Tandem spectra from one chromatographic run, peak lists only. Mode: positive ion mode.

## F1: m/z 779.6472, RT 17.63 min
221.0470   10
222.0489   6
473.3271   6
474.3296   16
714.5720   4
726.6145   8
743.4558   16
744.6219   81
762.6312   8
779.6556   100

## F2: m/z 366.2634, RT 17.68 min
88.1134   49
201.0464   10
279.0930   100
366.2590   14

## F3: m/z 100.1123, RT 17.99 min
53.0421   4
55.0582   100
83.0879   75
100.1141   65

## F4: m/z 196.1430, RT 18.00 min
69.9615   10
71.9387   6
112.0520   35
113.9502   34
136.0419   6
151.1028   7
154.0566   7
154.0952   47
154.9797   42
196.1439   100

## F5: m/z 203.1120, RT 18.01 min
83.0002   100
101.0098   73
101.9537   8
125.0305   19
141.0748   5
143.0184   37
143.0561   95
161.0988   8

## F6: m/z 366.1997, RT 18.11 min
88.1139   20
127.0852   6
139.0146   10
181.0587   7
201.0491   14
223.1100   16
279.0936   100
282.1734   9
283.1463   6
366.1953   30

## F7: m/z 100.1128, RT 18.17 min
55.0579   100
83.0874   77
100.1138   71

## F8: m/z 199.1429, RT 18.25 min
54.9856   12
97.9927   14
98.9610   16
98.9753   100
100.0735   16
140.0023   26
157.0934   21
157.9783   49
158.0111   19
180.9797   11

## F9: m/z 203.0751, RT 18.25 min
60.0465   10
82.9992   89
101.0085   54
143.0180   23
143.0562   100
161.0613   10

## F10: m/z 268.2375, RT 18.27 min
108.0828   28
125.1090   32
126.0950   25
127.0883   20
143.1564   100
152.1083   47
167.1523   27
209.1647   70
251.1851   70
268.2391   85

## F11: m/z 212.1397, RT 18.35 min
58.0771   13
87.0192   8
89.0622   43
127.0986   9
128.0454   36
129.1010   12
129.1379   27
170.0866   36
195.1227   75
212.1379   100

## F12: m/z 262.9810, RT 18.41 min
82.9989   20
101.0091   29
104.9926   31
143.0192   28
143.0553   52
203.0378   14
203.0765   34
203.1131   41
204.9396   10
262.9801   100

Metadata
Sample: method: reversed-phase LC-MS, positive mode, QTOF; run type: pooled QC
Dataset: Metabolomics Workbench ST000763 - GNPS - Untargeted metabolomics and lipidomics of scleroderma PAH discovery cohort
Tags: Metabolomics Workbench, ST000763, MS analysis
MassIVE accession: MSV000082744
